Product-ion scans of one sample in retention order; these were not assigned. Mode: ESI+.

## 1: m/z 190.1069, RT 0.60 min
strong (>30%): 144.1030 190.1084 148.0975
medium (5-30%): 102.0909 167.9767 187.9949 97.0259 144.9855 135.1128 149.1020

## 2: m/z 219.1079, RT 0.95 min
strong (>30%): 219.1072 217.1059
medium (5-30%): 202.1088 132.1004 174.1171 141.0296 194.9431 214.0339 103.0680 90.0512

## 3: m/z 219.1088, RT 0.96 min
strong (>30%): 217.1027 219.1092
medium (5-30%): 202.1061 194.9410 202.8681 142.0870 133.0939 189.1083 90.0480 136.9353

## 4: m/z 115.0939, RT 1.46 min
strong (>30%): 115.0945 113.0202 90.9474

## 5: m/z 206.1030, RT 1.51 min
strong (>30%): 188.0704 146.0601
medium (5-30%): 189.0759 159.0945 170.0625 118.0636 143.0755 129.0518 184.0256
weak (<5%): 147.0574

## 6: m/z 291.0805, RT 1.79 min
strong (>30%): 289.0892
medium (5-30%): 231.0834
weak (<5%): 218.0745 177.0449 221.0709 116.0700 179.0042 185.9494 251.9957 284.9257

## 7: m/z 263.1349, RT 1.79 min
strong (>30%): 261.1303 263.1361
weak (<5%): 172.9523 259.8441 216.9515 199.0988 203.0640 200.9238 160.0725 176.9420

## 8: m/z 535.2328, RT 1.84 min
strong (>30%): 297.0906
medium (5-30%): 261.1274 298.0925 429.7679 165.9858 330.8235 495.1744 299.0944 415.7577
weak (<5%): 403.6643

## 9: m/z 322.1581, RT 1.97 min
strong (>30%): 303.1415 304.1478
medium (5-30%): 182.0805 214.0265 277.1360 295.8648 171.1421 288.1214 279.2267 317.2107

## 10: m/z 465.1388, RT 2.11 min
strong (>30%): 465.1351
medium (5-30%): 409.0631 176.9303 241.0535 327.9619 427.1089 463.1935 172.1612 323.0140 443.0399

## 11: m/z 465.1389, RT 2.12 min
strong (>30%): 465.1402
medium (5-30%): 326.0357 445.8366 463.1516 225.1429 193.0462 309.1222 245.0393 288.9746 112.0322

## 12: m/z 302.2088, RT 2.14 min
strong (>30%): 283.1749 89.0592
medium (5-30%): 133.0853 284.1782 177.1112 285.1798
weak (<5%): 134.0917 239.1481 178.1142 195.1209

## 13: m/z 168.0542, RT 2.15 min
strong (>30%): 168.0547
medium (5-30%): 139.0524 126.0434 147.0399
weak (<5%): 134.0432 155.0492 146.0303 163.0307 157.0610 133.0147

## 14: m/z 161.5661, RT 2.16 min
strong (>30%): 139.0523 126.0435 148.0558
medium (5-30%): 145.0197 139.9844 113.0286 135.0480 149.0089 117.0758 142.9990

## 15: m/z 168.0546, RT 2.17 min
strong (>30%): 168.0543
medium (5-30%): 126.0431 139.0516 148.0591 146.0393
weak (<5%): 125.0312 80.9458 145.9641 145.0170 84.9591

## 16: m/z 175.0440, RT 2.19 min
strong (>30%): 175.0431
medium (5-30%): 155.0466 98.0127 131.0011 161.0146 146.0421 133.0339
weak (<5%): 133.9351 157.9971 156.0990

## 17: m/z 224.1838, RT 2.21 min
strong (>30%): 129.1379 95.0487
medium (5-30%): 96.0516 224.1858 166.1203 208.1310 170.0148
weak (<5%): 158.1220 188.1276 131.0884

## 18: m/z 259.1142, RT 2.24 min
strong (>30%): 259.1135
medium (5-30%): 235.1496 197.1202 234.9567 211.1037 141.0954 84.0799 196.0633 118.0520 165.0216

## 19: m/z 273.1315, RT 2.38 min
strong (>30%): 273.1303
medium (5-30%): 230.0580 205.0560 197.0752 256.1685
weak (<5%): 189.1661 137.1316 250.9830 225.1502 264.1683

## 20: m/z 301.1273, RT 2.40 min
strong (>30%): 301.1245
medium (5-30%): 171.1148 262.0868 89.0570
weak (<5%): 283.1575 259.0538 197.0541 237.0419 254.1084 260.0613

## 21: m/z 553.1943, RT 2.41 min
strong (>30%): 553.1874
medium (5-30%): 473.2459 358.8184 184.9305 141.1071 144.0691 149.0672 102.0656 257.0822 357.0913

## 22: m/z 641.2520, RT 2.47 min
strong (>30%): 371.2275
medium (5-30%): 133.0855 89.0593 372.2311 271.0315 156.0116 177.1116
weak (<5%): 373.2320 327.2008 221.1393

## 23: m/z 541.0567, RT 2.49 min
strong (>30%): 271.0317 156.0114
medium (5-30%): 273.0283 272.0340
weak (<5%): 157.0155 158.0072

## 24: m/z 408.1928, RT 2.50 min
strong (>30%): 408.1928 349.1831
medium (5-30%): 350.1859

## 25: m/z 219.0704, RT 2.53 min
strong (>30%): 219.0705
medium (5-30%): 190.0670 146.0433 168.0551 161.0648 181.0631 159.0432
weak (<5%): 126.0458 155.0505 133.0288

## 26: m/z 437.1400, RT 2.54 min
strong (>30%): 437.1389
medium (5-30%): 379.1271 435.2196
weak (<5%): 189.0411 233.0696 251.0745 177.0433 376.1282 326.1328 207.0526

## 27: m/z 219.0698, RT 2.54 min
strong (>30%): 219.0688
medium (5-30%): 190.0692 146.0416 165.0935 159.0502 181.0562 161.0639 181.0389 155.0426 201.1146

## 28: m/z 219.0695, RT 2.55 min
strong (>30%): 219.0705 168.0559
medium (5-30%): 139.0501 190.0683 148.0549 194.9372 146.0399 158.0870 135.0521 215.0558

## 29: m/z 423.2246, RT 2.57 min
strong (>30%): 421.1698
medium (5-30%): 423.2183 363.1604
weak (<5%): 421.2466 245.0298

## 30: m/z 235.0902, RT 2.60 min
strong (>30%): 235.0900 147.0375
medium (5-30%): 160.0472 204.0746 138.0325 161.0476 205.0169 179.0012 182.0592 181.0629

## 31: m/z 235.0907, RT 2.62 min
strong (>30%): 235.0910 183.0780 205.0936 161.0666
medium (5-30%): 160.0435 148.0567 207.0536 152.0585 213.0748 147.0467

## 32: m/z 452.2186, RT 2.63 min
strong (>30%): 452.2185 393.2096
medium (5-30%): 394.2129

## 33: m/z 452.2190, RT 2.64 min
strong (>30%): 452.2187 393.2096
medium (5-30%): 394.2149

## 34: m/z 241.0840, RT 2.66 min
strong (>30%): 241.0841 212.0804 168.0563 203.0750
medium (5-30%): 190.0686 161.0662 159.0433 218.0797 181.0598 146.0409

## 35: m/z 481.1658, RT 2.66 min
strong (>30%): 481.1675
medium (5-30%): 479.2432
weak (<5%): 423.1748 461.3091 437.1696 445.0700 251.1027 423.2289 331.1683 339.2217

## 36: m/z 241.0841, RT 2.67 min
strong (>30%): 241.0837 212.0789
medium (5-30%): 203.0734 119.0846 161.0652 190.0678 168.0559 181.0609 177.0556 165.0948

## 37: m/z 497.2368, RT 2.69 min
strong (>30%): 497.2352 495.2418
weak (<5%): 349.1848

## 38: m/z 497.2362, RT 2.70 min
strong (>30%): 497.2370 495.2404
weak (<5%): 451.2115 393.2119

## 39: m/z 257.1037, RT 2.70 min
strong (>30%): 257.1038 147.0378
medium (5-30%): 249.0426 204.0706 205.0157 138.0339 160.0444 179.0029 89.0584 181.0637

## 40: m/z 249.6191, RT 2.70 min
strong (>30%): 227.1049 207.0541 183.0786 205.0932
medium (5-30%): 163.0280 161.0636 233.0710 145.0189 189.0453 139.0512

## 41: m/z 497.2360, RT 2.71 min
strong (>30%): 495.2418
medium (5-30%): 497.2389 437.2368
weak (<5%): 438.2412

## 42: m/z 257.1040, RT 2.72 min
strong (>30%): 257.1044 147.0365 160.0454 205.0191 205.0835
medium (5-30%): 138.0343 178.9986 161.0661 204.0685 168.0542

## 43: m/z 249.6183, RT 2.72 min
strong (>30%): 227.1037 205.0913 207.0540 233.0712
medium (5-30%): 163.0275 145.0161 183.0787 161.0645 196.0841 174.0737

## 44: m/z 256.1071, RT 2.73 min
strong (>30%): 256.1083
medium (5-30%): 174.0738 146.0409 205.0937 227.1041 161.0667 251.0804 207.0538 168.0527 183.0771

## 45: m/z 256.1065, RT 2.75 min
strong (>30%): 256.1047
medium (5-30%): 196.0876 139.0523 161.0622 205.0879 183.0777 249.0433 251.0783 189.0415 147.0412

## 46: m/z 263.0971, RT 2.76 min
strong (>30%): 263.0966 146.0422 234.0950
medium (5-30%): 203.0739 139.0510 181.0638 225.0860 183.0781 168.0518 174.0738

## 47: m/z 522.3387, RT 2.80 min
strong (>30%): 503.3067 520.3334 133.0856 89.0593
medium (5-30%): 504.3106 177.1116 221.1390 505.3106
weak (<5%): 522.3381 265.1640

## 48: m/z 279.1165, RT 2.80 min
strong (>30%): 279.1151 147.0375 205.0177 182.0600 160.0446
medium (5-30%): 249.0408 178.9982 89.0619 160.9904 138.0372

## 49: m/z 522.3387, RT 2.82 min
strong (>30%): 503.3071 520.3336 89.0592 133.0854
medium (5-30%): 177.1122 504.3109 221.1382 505.3118
weak (<5%): 522.3391 265.1643

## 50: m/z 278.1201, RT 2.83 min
strong (>30%): 278.1206 205.0947
medium (5-30%): 160.0463 227.1071 161.0660 203.0771 183.0764 139.0511 159.0477 177.0611

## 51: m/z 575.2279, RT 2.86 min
strong (>30%): 572.3234 575.2307 517.2254
medium (5-30%): 573.3317 89.0588 518.2308 571.3180 561.3113
weak (<5%): 268.1006 103.0369

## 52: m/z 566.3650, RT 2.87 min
strong (>30%): 564.3592 547.3329 89.0592 133.0855
medium (5-30%): 548.3358 177.1120 566.3660
weak (<5%): 221.1385 549.3379 87.0433

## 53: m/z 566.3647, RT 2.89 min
strong (>30%): 564.3596 547.3330 133.0857 89.0593
medium (5-30%): 548.3358 177.1120 566.3646
weak (<5%): 221.1389 549.3386 87.0436

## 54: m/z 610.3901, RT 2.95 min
strong (>30%): 608.3856 591.3585 133.0856 89.0592
medium (5-30%): 592.3625 177.1122 610.3920
weak (<5%): 87.0438 593.3633 221.1378

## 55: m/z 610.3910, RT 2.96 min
strong (>30%): 608.3851 591.3582 133.0854
medium (5-30%): 89.0592 592.3625 177.1120 610.3904
weak (<5%): 221.1379 87.0437 593.3621

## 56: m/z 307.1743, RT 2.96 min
strong (>30%): 89.0595 166.0891 133.0855 307.1721 144.0766
medium (5-30%): 177.1138 131.0692 283.1712 188.1032 193.0635

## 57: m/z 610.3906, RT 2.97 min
strong (>30%): 608.3855 591.3586
medium (5-30%): 133.0853 89.0595 592.3618 177.1124 610.3896
weak (<5%): 221.1394 593.3644 265.1647

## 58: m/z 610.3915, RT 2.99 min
strong (>30%): 608.3863 591.3585 133.0856 89.0594
medium (5-30%): 177.1114 592.3624 610.3887
weak (<5%): 221.1382 593.3689 134.0881

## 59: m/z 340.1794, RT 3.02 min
strong (>30%): 340.1791
weak (<5%): 144.0777 89.0597 338.1722 133.0845 337.6689 177.1128 329.6887 166.0917 188.1036

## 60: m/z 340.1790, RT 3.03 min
strong (>30%): 340.1787
weak (<5%): 338.1727 89.0606 133.0868 337.1681 166.0894 338.6699 188.1048 329.6790 144.0809

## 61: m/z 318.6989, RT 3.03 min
strong (>30%): 89.0595 133.0856 177.1125
medium (5-30%): 102.0674 124.0802 155.0990 80.0550 146.0940 199.1250 221.1396

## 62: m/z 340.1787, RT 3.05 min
strong (>30%): 340.1789
weak (<5%): 133.0874 338.1686 89.0581 90.0613 166.0909 338.1194 210.1176 177.1167 239.1287

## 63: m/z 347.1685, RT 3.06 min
strong (>30%): 347.1663
medium (5-30%): 89.0586 319.3794 180.1031 100.0786 207.1213 345.1630 226.0849
weak (<5%): 294.1102 170.0500

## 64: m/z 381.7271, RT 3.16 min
strong (>30%): 89.0595 133.0855 177.1121 373.2164 144.0764 166.0885
medium (5-30%): 188.1037 232.1288 210.1162 362.2260

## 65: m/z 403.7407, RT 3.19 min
strong (>30%): 89.0587 133.0848 166.0896 395.2267 188.1029 210.1155 144.0753 177.1126
medium (5-30%): 384.2354 395.7293

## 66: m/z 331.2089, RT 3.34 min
strong (>30%): 331.2085
medium (5-30%): 329.1964
weak (<5%): 258.1108 199.1148 272.0755 329.1472 311.2528 301.1181 301.9882 144.0783

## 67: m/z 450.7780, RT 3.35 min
strong (>30%): 133.0854 89.0592 177.1121
medium (5-30%): 199.1272 155.0991 124.0795 87.0426 221.1384 102.0674 80.0546

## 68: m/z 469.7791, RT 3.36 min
strong (>30%): 133.0856 89.0599 461.2716 144.0778 177.1124
medium (5-30%): 166.0918 221.1357 232.1273 254.1417 461.7751

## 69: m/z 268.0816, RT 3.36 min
strong (>30%): 223.0228 251.0566
medium (5-30%): 179.0331 268.0798 224.0255 180.0383 222.0401
weak (<5%): 241.0338 252.0567 260.1186

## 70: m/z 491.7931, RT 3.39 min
strong (>30%): 89.0585 133.0851 177.1117 483.2779 166.0912
medium (5-30%): 188.1009 483.7905 254.1404 491.7865 221.1376

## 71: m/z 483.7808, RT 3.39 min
strong (>30%): 133.0854 89.0598 177.1121 188.1035
medium (5-30%): 221.1405 166.0897 144.0762 87.0425 210.1177 232.1302

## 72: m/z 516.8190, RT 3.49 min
strong (>30%): 133.0842 89.0601 177.1127 87.0421 155.1005 221.1454 265.1617 102.0665
medium (5-30%): 199.1243 176.9964

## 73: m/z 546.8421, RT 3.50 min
strong (>30%): 133.0850 89.0585 545.2858 177.1133
medium (5-30%): 221.1376 188.1024 166.0900 199.1250 538.3279 243.1509

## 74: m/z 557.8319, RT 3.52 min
strong (>30%): 133.0850 549.3186 89.0580 557.8362 177.1101
medium (5-30%): 546.8392 166.0895 549.8206 254.1444 276.1555

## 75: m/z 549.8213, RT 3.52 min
strong (>30%): 133.0848 89.0584 177.1108 232.1297
medium (5-30%): 221.1375 265.1637 103.0393 134.0869 243.1502 188.0983

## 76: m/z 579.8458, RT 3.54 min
strong (>30%): 579.8456 571.3336 89.0596 133.0853 571.8369 232.1296 577.3738 177.1098
medium (5-30%): 144.0777 568.8474

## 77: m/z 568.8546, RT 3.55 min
strong (>30%): 133.0855 89.0586 567.2968 177.1114
medium (5-30%): 221.1402 166.0892 265.1652 199.1290 117.0902 287.1769

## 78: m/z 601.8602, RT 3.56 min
strong (>30%): 601.8627 133.0842 89.0587 593.3448 593.8423 177.1116 591.3712
medium (5-30%): 265.1665 599.8896 590.8623

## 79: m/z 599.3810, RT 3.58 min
strong (>30%): 89.0584 133.0853 177.1131 599.3795
medium (5-30%): 590.8682 593.3496 593.8379 166.0927 430.2451 124.0788

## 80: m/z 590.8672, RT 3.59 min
strong (>30%): 89.0590 133.0856 589.3249 177.1109 144.0751 199.1302
medium (5-30%): 103.0363 166.0894 221.1402 265.1636

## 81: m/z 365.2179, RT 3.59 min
strong (>30%): 215.1256
medium (5-30%): 347.2103 259.1508 216.1279 125.0939 201.1071 307.1603 99.0794 195.1139 354.3744

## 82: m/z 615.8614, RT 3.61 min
strong (>30%): 89.0597 177.1094 133.0846 254.1452 221.1374 188.1063 265.1685 199.1264
medium (5-30%): 613.3801 276.1537

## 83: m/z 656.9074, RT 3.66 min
strong (>30%): 89.0584 133.0843 655.3501 177.1106 656.9135 87.0446 221.1378
medium (5-30%): 232.1308 653.3713 188.1073

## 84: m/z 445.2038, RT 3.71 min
strong (>30%): 445.2048
medium (5-30%): 133.0877 177.1135 89.0587 155.1019 275.1075 80.0546
weak (<5%): 124.0819 146.0988 231.1048

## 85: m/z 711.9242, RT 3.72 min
strong (>30%): 711.9254 709.4501 89.0591 177.1107 133.0880
medium (5-30%): 90.0648 700.9312 710.3685 383.1238 210.1136

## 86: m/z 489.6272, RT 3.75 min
strong (>30%): 177.1109 89.0584 133.0862
medium (5-30%): 131.0715 102.0691 144.0768 319.1351 155.0969 209.1226 487.2655

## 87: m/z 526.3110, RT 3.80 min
strong (>30%): 133.0857 177.1122 89.0585 215.1296 221.1369 166.0881 155.1002
medium (5-30%): 188.1037 199.1241 168.1102

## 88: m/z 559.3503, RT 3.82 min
strong (>30%): 215.1276
medium (5-30%): 541.3204 523.3123 259.1513 559.3544 216.1311 303.1805 524.3128 89.0583 542.3199

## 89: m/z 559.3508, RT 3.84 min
strong (>30%): 215.1278
medium (5-30%): 541.3209 523.3129 559.3522 259.1534 89.0588 216.1325 557.3112 303.1772 197.1156

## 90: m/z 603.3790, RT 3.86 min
strong (>30%): 215.1278
medium (5-30%): 603.3812 585.3475 567.3396 259.1537 303.1797 89.0590 216.1298 568.3455 133.0849

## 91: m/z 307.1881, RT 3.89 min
strong (>30%): 307.1894
medium (5-30%): 305.1595 281.0456 172.0137 173.0193 171.0137 288.1455 271.0930 226.1188 226.8741

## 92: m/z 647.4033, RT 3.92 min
strong (>30%): 215.1276
medium (5-30%): 647.4039 133.0847 303.1775 629.3713 259.1531 216.1299 630.3793 611.3646 89.0581

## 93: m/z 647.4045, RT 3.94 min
strong (>30%): 215.1289
medium (5-30%): 133.0872 89.0591 259.1527 216.1295 629.3665 611.3666 303.1709 630.3798 304.1870

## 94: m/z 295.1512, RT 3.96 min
strong (>30%): 295.1529
medium (5-30%): 292.0200 250.8996 167.0384 252.9984 259.1830 271.0899 95.0841 277.1690 239.1174

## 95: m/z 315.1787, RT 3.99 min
strong (>30%): 315.1782
medium (5-30%): 229.1313 313.1652 257.1381 201.1431 309.1452 281.1163
weak (<5%): 134.0616 174.0942 230.1331

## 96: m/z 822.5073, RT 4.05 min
strong (>30%): 215.1277 822.5101
medium (5-30%): 303.1844 216.1314 133.0854 89.0585 259.1556 805.4819 197.1229 134.0862

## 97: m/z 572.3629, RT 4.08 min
strong (>30%): 229.1453 572.3688 133.0854 555.3472
medium (5-30%): 537.3297 317.1948 221.1399 89.0594 139.1131 210.1214

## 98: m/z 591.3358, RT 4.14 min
strong (>30%): 591.3314
medium (5-30%): 199.1304 133.0904 589.3239 87.0424 177.1139 304.6808 466.2405
weak (<5%): 89.0606 163.0277

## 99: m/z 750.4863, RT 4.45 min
strong (>30%): 143.1064 750.4911
medium (5-30%): 89.0587 638.8246 733.4626 734.4639 748.4409 133.0867 733.0287 747.2249

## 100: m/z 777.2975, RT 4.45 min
strong (>30%): 777.2875
medium (5-30%): 430.1208 699.3267 326.0670 295.9001 375.1939 217.0953 183.1037 272.0953 611.8897

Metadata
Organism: Homo sapiens
MS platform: maXis
Study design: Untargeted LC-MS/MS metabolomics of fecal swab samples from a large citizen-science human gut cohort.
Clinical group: healthy
Extract: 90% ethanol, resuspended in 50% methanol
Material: feces
Dataset: AmericanGut3K dataset
